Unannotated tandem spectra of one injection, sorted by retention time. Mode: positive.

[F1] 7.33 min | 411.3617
57.0341,15.3
67.0547,13.3
69.0704,19.7
81.0702,91.7
83.0858,13.1
93.0701,26.7
95.0858,100.0
105.0700,23.8
107.0857,48.7
109.1012,61.5
119.0855,26.0
121.1012,47.1
123.1167,24.3
133.1010,29.7
135.1166,42.4
145.1010,17.1
147.1166,40.0
149.1323,37.6
159.1165,13.8
161.1322,31.0
163.1479,36.3
175.1478,25.3
177.1635,30.2
187.1478,42.7
189.1635,35.8
191.1790,13.3
201.1636,14.6
203.1789,24.9

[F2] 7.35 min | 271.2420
57.0706,19.7
69.0705,19.3
71.0862,13.4
81.0704,42.5
93.0703,21.3
95.0859,46.0
105.0702,32.4
107.0858,32.6
109.1014,45.1
119.0857,31.3
121.1014,36.7
123.1170,39.8
133.1013,29.7
135.1168,35.3
137.1325,16.5
145.1014,15.3
147.1168,26.7
149.1325,33.6
159.1167,17.7
161.1324,29.3
163.1481,19.3
173.1325,17.8
175.1481,29.0
187.1481,26.9
189.1638,46.9
201.1639,24.4
215.1796,34.2
271.2419,100.0

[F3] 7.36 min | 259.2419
55.0548,14.1
69.0704,29.9
81.0703,58.0
83.0859,19.9
93.0702,24.5
95.0859,100.0
97.1015,31.5
105.0701,16.5
107.0858,59.2
109.1014,92.4
111.1170,14.7
119.0855,24.7
121.1013,78.6
123.1169,56.1
133.1011,23.3
135.1167,66.0
137.1324,28.7
147.1166,27.6
149.1324,76.8
161.1323,23.8
163.1479,95.1
175.1480,50.3
177.1637,29.4
187.1479,14.1
189.1637,56.0
191.1791,19.4
203.1794,40.9
259.2420,87.9

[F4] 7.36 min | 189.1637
55.0549,4.2
67.0547,3.5
69.0705,6.9
81.0703,24.2
83.0860,3.9
91.0546,6.5
93.0703,10.3
95.0858,49.7
105.0701,27.1
107.0857,20.5
109.1013,12.4
119.0856,46.3
120.0890,2.9
121.1013,6.9
121.9727,1.7
131.0852,2.8
133.1011,56.7
134.1044,3.6
145.1004,3.1
146.1051,1.9
147.1167,37.6
148.1201,2.2
160.1238,2.1
161.1323,18.1
189.1636,100.0

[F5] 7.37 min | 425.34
81.0704,54.9
93.0703,23.8
95.0859,100.0
107.0859,52.2
109.1014,74.7
119.0857,33.9
121.1013,58.8
123.1170,39.6
133.1012,32.3
135.1168,46.7
137.1326,29.6
147.1168,35.8
149.1325,46.0
151.1116,47.6
159.1166,21.3
161.1324,44.2
163.1481,34.1
165.1275,21.5
175.1482,29.2
177.1639,20.6
187.1480,21.3
189.1637,24.2
191.1792,35.1
203.1794,29.1
215.1799,18.8
217.1952,24.9
229.1953,20.1
425.3384,21.5

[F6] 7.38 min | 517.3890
55.0549,7.3
69.0705,13.0
79.0547,8.2
81.0702,41.9
93.0702,28.1
95.0859,72.6
105.0701,19.0
107.0857,60.9
109.1014,95.6
119.0856,23.8
121.1013,100.0
123.1168,24.9
133.1015,31.6
135.1169,37.2
145.1009,15.3
147.1168,23.8
149.1326,19.3
161.1322,37.6
163.1481,18.2
173.1328,12.3
175.1480,48.5
177.1637,68.8
187.1483,16.7
189.1640,17.6
203.1790,40.8
205.1585,38.6
217.1946,26.9
221.1534,37.5

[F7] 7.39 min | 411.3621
57.0343,12.1
64.0590,14.6
67.0548,12.0
69.0705,16.0
81.0704,77.5
83.0861,14.6
93.0704,27.9
95.0860,100.0
105.0701,23.8
107.0858,47.3
109.1015,62.8
119.0858,27.1
121.1014,47.7
123.1170,30.4
133.1013,36.8
135.1169,42.7
145.1011,15.2
147.1168,40.7
149.1325,36.4
159.1168,13.7
161.1326,30.7
163.1483,35.6
175.1481,28.6
177.1638,40.9
187.1481,44.6
189.1638,40.7
201.1638,17.0
203.1795,29.7

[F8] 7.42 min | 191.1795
55.0550,5.6
57.0706,2.7
63.9325,8.5
69.0706,20.8
79.0549,3.0
81.0706,13.0
83.0863,11.0
93.0705,20.3
95.0861,60.2
96.0893,3.4
97.1018,9.9
105.0702,2.8
107.0860,36.1
109.1017,35.2
111.1172,3.0
117.9602,2.9
118.9676,3.0
121.1016,69.1
122.1050,2.8
123.1173,5.5
133.1015,4.1
135.1172,59.2
137.9622,3.0
149.1329,15.3
151.9414,2.8
163.1483,2.9
168.9806,4.0
191.1798,100.0

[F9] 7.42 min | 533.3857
81.0705,20.8
83.0860,16.5
93.0705,9.7
95.0861,60.9
105.0704,9.6
107.0861,21.4
109.1017,100.0
119.0860,14.0
121.1016,82.3
123.1173,28.6
133.1016,9.1
135.1171,78.5
137.1327,15.6
145.1013,10.3
147.1169,17.2
149.1329,25.0
161.1328,23.0
163.1485,33.5
175.1488,9.7
177.1639,11.0
179.1433,25.2
181.1231,22.1
195.1384,14.2
217.1957,20.9
231.2106,26.8
277.2173,9.7
291.2328,28.3
395.3331,10.7

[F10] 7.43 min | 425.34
69.0704,26.0
81.0703,52.3
93.0702,27.6
95.0858,100.0
97.1015,18.2
105.0700,24.7
107.0857,66.7
109.1013,86.5
119.0856,43.6
121.1013,62.5
123.1168,50.9
133.1011,51.6
135.1167,66.4
137.1324,31.6
147.1166,49.5
149.1324,45.4
161.1324,51.2
163.1480,38.5
173.1324,18.3
175.1479,32.3
177.1636,26.2
187.1480,19.3
189.1635,33.2
191.1791,31.8
201.1633,17.6
203.1792,49.0
217.1949,37.0
229.1949,20.9

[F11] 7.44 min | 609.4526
55.0549,32.1
67.0549,72.6
69.0705,39.0
79.0547,40.4
81.0704,90.1
93.0704,60.8
95.0860,100.0
105.0704,42.5
107.0858,51.0
109.1014,50.0
119.0858,47.4
121.1015,50.0
131.0858,37.2
133.1014,45.9
135.1170,35.2
145.1013,53.0
147.1167,33.2
157.1014,43.8
159.1168,41.7
171.1169,45.5
183.1171,47.7
185.1328,43.6
197.1323,48.1
199.1478,33.8
209.1325,34.6
211.1484,31.1
225.1646,32.5
609.4552,38.7

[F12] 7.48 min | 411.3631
67.0550,13.8
69.0705,26.3
81.0704,85.3
83.0861,17.2
93.0703,28.1
95.0860,100.0
105.0702,23.7
107.0859,51.3
109.1015,63.1
119.0856,32.0
121.1015,48.1
123.1171,29.2
133.1013,32.3
135.1170,43.9
137.1328,16.6
145.1014,18.9
147.1169,40.2
149.1327,34.6
159.1170,16.2
161.1326,34.5
163.1482,37.4
173.1329,17.7
175.1483,22.7
177.1641,27.7
187.1483,36.6
189.1640,36.7
201.1642,15.3
203.1795,23.0

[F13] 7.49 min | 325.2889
69.0705,29.1
81.0704,38.4
83.0860,16.0
95.0859,100.0
97.1016,14.4
107.0858,39.8
109.1013,58.7
111.1171,14.4
119.0856,37.4
121.1012,38.2
123.1169,38.0
133.1011,34.1
135.1168,22.1
137.1324,22.2
145.1011,21.5
147.1166,22.1
149.1323,16.8
159.1167,26.3
161.1324,41.7
163.1480,19.1
173.1322,33.5
175.1480,37.0
187.1478,60.0
189.1637,23.6
201.1636,37.3
215.1792,23.4
229.1951,22.2
325.2887,65.0

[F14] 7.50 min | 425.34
63.9050,23.5
69.0704,32.2
81.0703,54.7
93.0701,27.7
95.0858,100.0
105.0699,25.2
107.0857,59.5
109.1013,89.9
119.0855,47.0
121.1012,58.4
123.1168,51.0
133.1010,57.2
135.1167,61.5
147.1167,54.0
149.1323,35.5
159.1166,23.1
161.1323,61.2
163.1477,32.9
173.1322,23.5
175.1482,34.0
187.1479,23.1
189.1633,33.7
191.1794,25.0
201.1633,22.7
203.1793,49.8
215.1790,21.0
217.1951,27.8
229.1950,20.6

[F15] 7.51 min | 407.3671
69.0704,33.4
81.0703,55.7
93.0702,20.4
95.0859,100.0
107.0858,42.2
109.1014,84.4
119.0857,36.0
121.1012,50.7
123.1169,58.7
133.1011,26.4
135.1167,39.4
137.1324,32.9
145.1010,28.4
147.1168,29.2
149.1323,34.6
159.1166,34.4
161.1323,46.0
163.1481,34.2
173.1324,31.2
175.1480,31.8
177.1635,20.7
187.1481,46.8
189.1636,36.9
201.1636,41.3
203.1793,25.5
215.1795,30.5
229.1949,20.2
407.3708,37.7

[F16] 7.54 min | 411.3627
57.0342,18.6
69.0706,22.1
81.0705,66.5
93.0704,22.6
95.0860,98.0
105.0703,23.0
107.0860,57.9
109.1016,68.5
119.0858,35.5
121.1015,54.3
123.1171,36.8
133.1014,37.1
135.1170,36.2
137.1327,16.1
147.1170,47.3
149.1326,62.8
161.1327,38.4
163.1483,71.2
173.1328,16.1
175.1484,47.7
177.1640,100.0
187.1484,39.1
189.1640,57.4
191.1795,14.9
203.1797,61.1
215.1792,13.4
217.1955,16.1
411.3618,20.8

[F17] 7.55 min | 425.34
69.0706,26.0
81.0705,53.3
93.0704,24.8
95.0861,100.0
107.0860,61.6
109.1016,94.5
119.0859,48.7
121.1016,72.5
123.1171,48.2
133.1015,58.3
135.1172,64.2
137.1326,25.4
147.1170,40.9
149.1328,41.2
151.1121,51.7
159.1172,23.7
161.1328,62.4
163.1486,24.6
173.1329,29.3
175.1483,37.1
177.1277,63.7
187.1484,28.8
191.1799,23.6
201.1637,21.8
203.1800,44.4
215.1801,22.9
217.1957,47.1
425.3404,65.3

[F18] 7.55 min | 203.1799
55.0551,8.1
67.0550,6.3
69.0705,9.7
79.0548,3.3
81.0705,19.6
83.0862,5.8
91.0548,7.3
93.0704,10.6
95.0861,38.9
97.1018,3.5
105.0704,33.2
107.0860,29.2
109.1017,37.9
111.9689,3.1
119.0859,36.2
121.1016,16.5
123.1173,6.8
133.1015,62.7
134.1049,4.0
135.1169,5.3
145.1012,7.0
147.1171,77.8
148.1204,3.6
159.1170,2.9
160.1236,3.1
161.1328,32.7
175.1485,12.8
203.1798,100.0

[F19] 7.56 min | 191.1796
55.0550,11.3
57.0705,4.2
67.0548,4.4
69.0706,27.8
79.0548,5.5
81.0705,21.8
83.0861,20.2
93.0704,29.3
95.0860,74.6
96.0894,3.8
97.1016,15.0
105.0701,5.9
107.0860,50.0
109.1016,45.4
119.0860,3.7
120.0891,3.4
121.1015,100.0
122.1050,5.6
123.1169,9.8
133.1015,7.4
134.1047,4.3
135.0810,5.8
135.1170,78.1
145.1014,3.7
149.1326,23.4
163.1481,3.9
173.1329,4.1
191.1797,97.4

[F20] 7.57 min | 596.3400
116.9723,67.9
118.9677,9.0
443.1886,10.9
445.2031,10.1
447.2211,13.1
449.2361,14.4
467.2457,8.3
473.2111,13.6
474.2156,8.2
475.2231,13.8
477.2423,41.3
478.2455,21.2
479.2032,27.7
480.2115,16.9
481.2004,10.4
490.2615,8.6
493.2218,11.5
495.2412,100.0
496.2449,53.9
497.2526,54.1
498.2635,20.1
499.2581,11.4
511.2397,15.0
513.2480,12.4
515.2675,40.4
516.2701,20.4
517.2657,12.0
572.3325,9.4

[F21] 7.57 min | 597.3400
64.0843,18.0
116.9723,26.2
118.9677,43.4
445.1866,8.0
447.2032,10.7
448.2212,8.0
449.2144,11.6
451.2344,9.6
469.2419,7.2
474.2138,6.5
475.2056,10.4
477.2232,13.6
478.2465,16.1
479.2400,33.0
480.2112,15.7
481.2036,29.3
492.2614,10.2
495.2289,14.7
496.2444,52.6
497.2375,100.0
498.2555,23.6
499.2559,35.9
511.2502,6.6
513.2243,10.5
514.2521,6.6
515.2495,10.1
516.2714,20.6
517.2643,40.9

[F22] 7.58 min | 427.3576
69.0705,28.4
81.0704,59.9
83.0862,17.1
93.0704,23.5
95.0860,100.0
97.1017,15.6
105.0702,15.2
107.0859,55.1
109.1015,87.8
110.1049,14.3
119.0857,27.1
121.1014,59.4
123.1171,44.4
133.1014,36.0
135.1168,54.2
137.1326,24.8
147.1171,35.1
149.1326,44.1
159.1170,16.0
161.1325,37.1
163.1483,31.5
165.0907,17.3
175.1484,23.3
187.1486,17.0
189.1643,27.0
191.1794,20.6
201.1645,15.9
203.1798,14.6

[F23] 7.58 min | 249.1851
55.0550,2.4
67.0549,2.5
69.0705,5.1
81.0704,10.9
83.0862,4.3
93.0703,4.3
95.0860,32.8
97.1018,2.2
105.0702,5.1
107.0859,9.2
109.1015,23.4
119.0858,12.6
121.1016,8.4
123.1170,7.3
133.1013,13.9
135.1170,3.4
147.1169,30.1
148.1207,2.7
161.1327,14.3
175.1483,4.0
189.1643,2.3
193.1223,4.1
203.1796,100.0
204.1825,7.7
231.1751,2.5
249.1850,6.6

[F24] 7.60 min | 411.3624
57.0342,10.0
69.0705,10.6
81.0704,55.2
93.0703,17.1
95.0859,100.0
97.1016,10.5
105.0702,14.2
107.0859,45.4
109.1015,52.1
119.0857,32.3
121.1014,40.3
123.1170,25.3
133.1011,23.0
135.1168,24.6
137.1324,9.9
147.1169,23.4
149.1325,29.2
161.1326,29.1
163.1482,39.6
175.1481,26.5
177.1638,46.3
187.1483,14.9
189.1638,49.4
191.1794,13.4
201.1635,9.0
203.1795,28.4
217.1948,9.1
411.3624,13.6

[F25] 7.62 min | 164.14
72.9377,16.8
81.0705,1.8
90.9482,5.5
93.0703,2.4
95.0859,1.9
99.9486,1.4
107.0859,6.5
113.9640,65.7
115.9432,1.8
121.1014,2.4
131.9744,15.4
133.9536,1.5
154.9902,1.6
164.1434,100.0

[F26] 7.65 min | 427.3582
69.0705,39.5
81.0704,60.3
83.0861,36.5
93.0703,28.7
95.0860,100.0
105.0701,20.0
107.0859,61.2
109.1014,85.4
119.0857,32.0
121.1014,64.8
123.1170,44.8
125.0962,78.4
133.1014,32.8
135.1169,69.5
137.1325,20.5
147.1169,31.3
149.1326,36.4
153.1273,39.2
159.1164,20.1
161.1324,38.6
163.1483,32.9
173.1325,18.4
175.1484,23.9
177.1640,30.7
187.1483,23.1
189.1641,27.6
203.1799,18.9
427.3561,46.9

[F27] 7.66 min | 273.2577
55.0549,10.3
64.0682,10.9
67.0548,18.7
69.0705,29.6
81.0704,72.0
83.0859,19.4
93.0703,30.8
95.0859,100.0
97.1015,11.9
105.0700,14.9
107.0858,52.8
109.1014,84.5
119.0855,16.2
121.1013,46.3
123.1169,38.4
133.1012,21.7
135.1168,36.7
137.1326,14.3
147.1168,19.5
149.1324,66.7
161.1323,22.6
163.1480,54.6
175.1481,19.7
177.1635,21.9
189.1638,17.6
203.1790,14.7
217.1949,18.4
273.2571,38.2

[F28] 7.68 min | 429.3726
55.0549,13.6
57.0705,17.2
67.0549,13.5
69.0704,29.4
81.0704,55.0
83.0859,26.8
93.0702,18.3
95.0859,100.0
97.1015,16.4
105.0701,15.1
107.0857,47.5
109.1014,91.9
119.0855,23.4
121.1012,46.8
123.1169,39.0
125.0962,12.6
133.1012,20.3
135.1167,36.7
137.1323,33.9
147.1165,20.2
149.1325,30.1
161.1322,20.3
163.1481,24.8
165.0910,39.8
175.1479,21.9
177.1642,17.7
189.1637,15.1
311.2943,22.4

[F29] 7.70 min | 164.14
71.9298,1.4
72.9376,18.7
81.0703,2.1
90.9480,7.1
93.0702,2.1
99.9483,1.6
107.0857,4.9
113.9638,68.2
115.9430,1.7
121.1011,2.1
131.9741,16.3
133.9533,1.5
135.1038,1.5
154.9898,1.8
164.1431,100.0

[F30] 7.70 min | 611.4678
55.0549,22.4
67.0548,68.4
69.0703,37.8
79.0545,36.5
81.0703,100.0
83.0859,30.2
93.0700,58.7
95.0858,88.8
105.0699,36.4
107.0857,53.0
109.1014,60.4
119.0856,46.2
121.1014,43.8
123.1170,23.5
131.0854,36.2
133.1010,40.0
135.1167,37.9
145.1012,55.0
147.1167,33.5
157.1008,42.2
159.1170,39.8
161.1326,24.0
171.1163,33.4
173.1321,27.4
183.1171,26.8
185.1326,32.6
211.1480,24.6
611.4717,35.4

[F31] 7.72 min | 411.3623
64.0589,24.2
69.0705,27.7
81.0704,66.6
83.0860,21.0
93.0702,24.7
95.0859,100.0
105.0703,19.2
107.0858,61.8
109.1015,64.1
119.0856,36.1
121.1013,49.3
123.1169,41.1
133.1013,39.6
135.1169,40.4
137.1326,15.1
145.1016,18.7
147.1169,39.3
149.1325,38.4
159.1170,19.8
161.1325,43.2
163.1481,43.4
173.1325,19.3
175.1481,29.4
177.1642,31.3
179.1431,17.3
187.1477,17.9
189.1637,37.8
203.1795,21.5

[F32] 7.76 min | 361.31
55.0549,14.8
57.0705,16.5
67.0548,31.6
69.0704,16.1
79.0547,40.4
81.0703,56.3
83.0860,14.8
91.0545,13.9
93.0702,87.5
95.0858,45.9
105.0700,15.9
107.0857,82.0
109.1013,29.3
119.0856,20.5
121.1012,86.3
123.1170,8.7
131.0857,11.6
133.1011,20.3
135.1167,100.0
145.1011,10.4
147.1166,20.8
149.1324,64.0
159.1163,8.8
161.1324,17.9
163.1478,20.7
175.1478,9.8
259.2052,9.4
277.2160,17.9

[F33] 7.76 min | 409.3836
67.0549,15.1
69.0706,32.5
81.0704,59.0
83.0861,19.8
93.0704,20.3
95.0860,100.0
105.0701,13.6
107.0859,45.0
109.1015,92.7
119.0857,19.0
121.1014,50.6
123.1170,48.4
133.1013,22.3
135.1170,48.8
137.1326,33.7
147.1170,28.3
149.1326,53.7
161.1326,33.8
163.1482,32.9
175.1482,18.3
177.1637,13.5
187.1483,13.3
189.1638,20.8
191.1795,32.8
203.1797,25.5
217.1954,15.5
257.2267,19.2
409.3859,15.2

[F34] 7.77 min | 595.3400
116.9722,48.7
431.1866,7.1
445.2032,22.4
447.2189,21.1
449.2367,24.5
451.2503,7.6
463.2101,7.5
465.2654,13.5
467.2436,10.0
473.2092,7.4
475.2258,36.7
477.2415,100.0
478.2479,13.6
480.2141,12.2
490.2600,10.9
493.2221,21.1
494.2304,8.4
495.2283,11.2
497.2559,29.3
509.2565,7.0
511.2273,39.1
513.2449,31.9
515.2674,93.6
516.2709,17.1
530.2546,7.3
553.3151,8.0
571.3278,45.6
572.3305,25.2

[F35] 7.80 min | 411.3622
69.0705,18.4
81.0704,64.2
83.0860,13.0
93.0702,20.9
95.0859,100.0
97.1015,10.9
105.0702,22.5
107.0857,46.9
109.1014,64.6
119.0856,42.6
121.1013,39.1
123.1169,29.3
133.1011,22.5
135.1167,28.2
137.1324,15.5
147.1167,29.1
149.1325,24.0
159.1167,13.6
161.1324,35.9
163.1481,33.8
173.1324,11.4
175.1480,19.2
177.1636,23.5
187.1480,15.4
189.1637,51.3
191.1793,10.1
203.1794,22.1
411.3628,12.2

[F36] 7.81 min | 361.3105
55.0548,10.5
57.0707,25.9
64.0229,17.2
64.0267,10.5
67.0549,30.6
69.0705,14.0
79.0548,48.2
81.0705,52.3
83.0859,11.2
85.1016,11.2
91.0546,14.0
93.0703,94.7
95.0859,52.1
105.0702,14.2
107.0859,88.2
109.1016,26.7
119.0857,22.3
121.1014,88.2
131.0856,15.8
133.1013,19.9
135.1169,100.0
145.1012,10.6
147.1171,24.3
149.1325,71.0
161.1329,17.3
163.1479,21.5
175.1483,12.9
277.2162,15.4

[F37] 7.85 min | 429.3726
69.0704,19.4
71.0497,14.6
81.0703,37.9
83.0859,15.8
85.0652,11.4
93.0702,17.5
95.0859,100.0
105.0700,11.8
107.0858,47.5
109.1013,51.7
113.0962,17.6
119.0856,26.0
121.1013,60.7
123.1170,30.1
133.1012,25.7
135.1167,48.5
137.1324,14.1
147.1165,33.3
149.1323,38.9
161.1326,33.3
163.1481,39.4
165.0908,29.2
175.1487,20.3
177.1633,15.2
189.1637,34.8
191.1793,51.3
203.1794,25.4
311.2943,15.2

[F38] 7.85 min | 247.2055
69.0705,13.3
81.0703,31.6
83.0860,9.7
93.0702,19.7
95.0859,57.0
105.0703,9.9
107.0858,27.8
109.1014,38.7
111.0806,13.9
119.0857,21.1
121.1012,35.5
123.0805,75.0
123.1169,23.9
133.1012,22.7
135.1168,24.6
137.0961,15.9
137.1324,11.7
145.1009,12.7
147.1167,12.5
149.1324,17.3
159.1167,38.4
163.1481,15.6
173.1325,51.7
175.1480,51.8
187.1485,14.7
189.1641,14.4
229.1950,100.0
247.2054,45.2

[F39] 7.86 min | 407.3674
69.0705,41.4
81.0704,59.5
83.0860,27.3
95.0860,100.0
107.0859,47.3
109.1015,95.7
119.0858,34.2
121.1014,60.3
123.1170,52.9
133.1013,39.3
135.1169,46.5
137.1326,28.7
145.1013,25.5
147.1168,34.0
149.1326,38.2
159.1169,39.3
161.1326,37.0
163.1482,35.4
173.1325,38.4
175.1483,32.3
177.1638,34.8
187.1480,35.8
189.1638,28.4
201.1638,33.8
203.1797,24.3
215.1797,26.0
229.1951,31.2
407.3678,65.7

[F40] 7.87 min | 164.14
72.9377,26.5
90.9481,7.7
99.9483,2.7
107.0859,3.7
113.9639,99.8
115.9431,2.9
131.9743,18.6
154.9903,2.1
164.1434,100.0

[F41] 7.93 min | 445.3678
57.0706,23.3
69.0704,42.0
81.0704,56.1
83.0860,37.5
93.0703,32.2
95.0860,100.0
97.1016,24.8
107.0858,61.3
109.1015,80.2
111.1171,21.1
119.0857,25.2
121.1013,84.2
123.1170,38.4
133.1012,23.1
135.1168,54.2
137.1326,25.6
147.1169,25.8
149.1325,82.4
161.1322,36.0
163.1479,40.5
165.0909,26.8
175.1482,25.0
177.0911,59.4
177.1636,26.8
179.1429,18.4
203.1802,18.3
245.2266,66.5
257.2254,18.9

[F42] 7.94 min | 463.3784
55.0550,15.5
57.0706,36.5
69.0705,43.0
71.0861,29.6
81.0704,26.2
83.0860,30.7
85.1016,14.9
93.0702,13.5
95.0859,24.8
97.1015,22.7
107.0858,18.2
109.1015,15.2
121.1013,13.5
123.1171,10.8
137.0597,27.3
139.0752,37.9
147.1169,10.9
149.0956,11.1
151.0753,16.1
165.0546,20.9
165.0910,12.4
177.0909,100.0
179.0701,19.9
193.0856,10.9
399.3618,13.6
403.3573,14.6
417.3723,12.6
445.3682,29.8

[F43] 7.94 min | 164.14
72.9377,19.2
90.9481,6.5
99.9483,1.9
107.0858,2.9
113.9639,70.0
115.9430,1.9
122.0713,1.6
131.9742,16.5
133.9536,1.5
135.1042,1.5
164.1433,100.0

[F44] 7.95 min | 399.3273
55.0549,16.8
57.0706,20.4
67.0549,18.2
69.0704,44.9
81.0704,85.5
83.0860,22.3
85.0654,16.7
93.0702,55.9
95.0859,100.0
105.0703,32.2
107.0858,62.2
109.1014,82.6
119.0858,37.9
121.1012,56.0
123.1170,35.9
131.0852,14.9
133.1012,38.6
135.1168,44.6
145.1012,27.0
147.1168,44.9
149.1324,39.5
159.1164,29.5
161.1325,35.1
163.1483,17.1
173.1326,17.2
175.1480,22.1
201.1636,15.1
296.2950,16.7

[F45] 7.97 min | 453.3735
57.0705,10.2
64.0457,16.0
67.0547,8.4
69.0705,13.2
81.0704,74.9
83.0861,7.6
89.0600,8.4
93.0700,8.7
95.0859,100.0
107.0858,13.4
109.1014,38.3
119.0856,9.5
121.1014,15.0
123.1168,29.6
133.1011,12.7
135.1169,13.0
137.1324,97.2
145.1013,6.8
147.1165,8.7
149.1320,11.6
159.1169,10.5
161.1325,7.3
173.1326,7.3
187.0365,9.9
187.1480,6.5
189.1638,6.9
201.1637,7.3
217.1194,13.9

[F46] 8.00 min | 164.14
64.0632,1.3
72.9377,16.4
90.9482,5.0
99.9483,1.3
107.0858,2.3
113.9639,57.3
115.9432,1.4
121.1014,1.4
122.0714,1.5
131.9743,12.5
135.1041,1.6
164.1434,100.0

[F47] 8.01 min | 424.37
69.0705,44.7
81.0704,77.1
83.0861,22.2
93.0704,32.5
95.0860,100.0
105.0703,24.6
107.0859,58.4
109.1015,97.2
119.0858,34.0
121.1014,64.6
123.1171,45.4
133.1013,34.5
135.1169,50.0
137.1326,23.0
145.1013,20.6
147.1169,44.5
149.1326,40.5
159.1169,28.7
161.1325,31.0
163.1482,20.3
173.1326,24.3
175.1483,27.1
177.1638,16.6
187.1483,22.6
189.1639,20.6
201.1639,17.8
203.1797,20.9
215.1796,15.7

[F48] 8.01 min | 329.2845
64.0181,34.6
69.0705,35.7
81.0704,77.1
93.0704,38.8
95.0860,95.7
105.0702,26.7
107.0859,57.6
109.0652,33.9
109.1016,100.0
119.0858,42.4
121.1015,57.0
123.1170,48.3
133.1013,37.5
135.1168,40.6
145.1013,22.5
147.1169,42.1
149.1326,35.6
159.1166,32.8
161.1326,38.7
163.1483,31.5
173.1325,27.0
175.1483,24.7
187.1482,25.0
201.1646,20.6
215.1787,20.9
271.2429,22.5
311.2737,28.3
329.2836,26.7

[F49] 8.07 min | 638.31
283.2636,4.5
311.2951,5.3
407.2244,2.7
422.2454,4.1
459.2139,5.9
460.2207,4.7
473.2348,23.3
474.2385,11.3
485.2352,11.7
486.2468,8.2
499.2144,5.5
500.2174,3.6
503.2455,8.9
504.2536,4.4
513.2289,3.4
514.2360,4.0
515.2446,6.2
531.2447,6.7
532.2346,3.9
549.2888,7.1
550.2917,4.0
559.2724,100.0
560.2753,65.4
561.2785,6.5
587.2667,20.5
588.2698,14.5
619.2910,3.9
620.2940,3.3

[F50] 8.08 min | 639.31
283.2640,13.0
311.2953,11.2
422.2443,3.3
423.2502,3.5
460.2182,6.4
473.2332,8.1
474.2386,20.7
475.2425,5.9
486.2391,11.8
487.2430,4.7
488.2613,3.4
500.2177,5.2
504.2497,8.4
505.2585,3.0
514.2329,3.8
515.2397,3.4
516.2481,6.1
532.2483,6.6
533.2427,3.0
550.2927,6.7
551.2951,3.3
559.2739,8.0
560.2759,100.0
561.2789,40.0
562.2848,2.7
588.2706,20.7
589.2738,8.4
620.2955,4.0

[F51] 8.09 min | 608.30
81.0705,4.1
95.0862,3.2
107.0860,3.7
109.1018,3.8
147.1165,2.4
433.2401,2.6
434.2446,2.5
446.2108,2.6
447.2175,4.0
459.2165,3.5
460.2254,13.3
461.2325,22.4
462.2366,8.4
473.2379,3.4
474.2376,3.9
487.2494,3.0
488.2557,2.4
492.2514,2.4
505.2185,4.0
519.2412,2.6
547.2717,100.0
548.2747,75.8
549.2774,8.0
575.2653,2.9
576.2699,3.6
578.2510,2.8
580.3015,2.7
608.2957,42.7

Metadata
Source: Euphorbiaceae
Instrument: Q-Exactive Plus
Preparation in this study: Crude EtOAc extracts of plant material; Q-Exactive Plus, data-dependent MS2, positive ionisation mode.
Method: Q-Exactive Plus, ddMS2, positive mode
Extract: ethyl acetate
Material: plant crude extract
Setting: New Caledonia
Dataset: New Caledonian Euphorbiaceae part1
Repository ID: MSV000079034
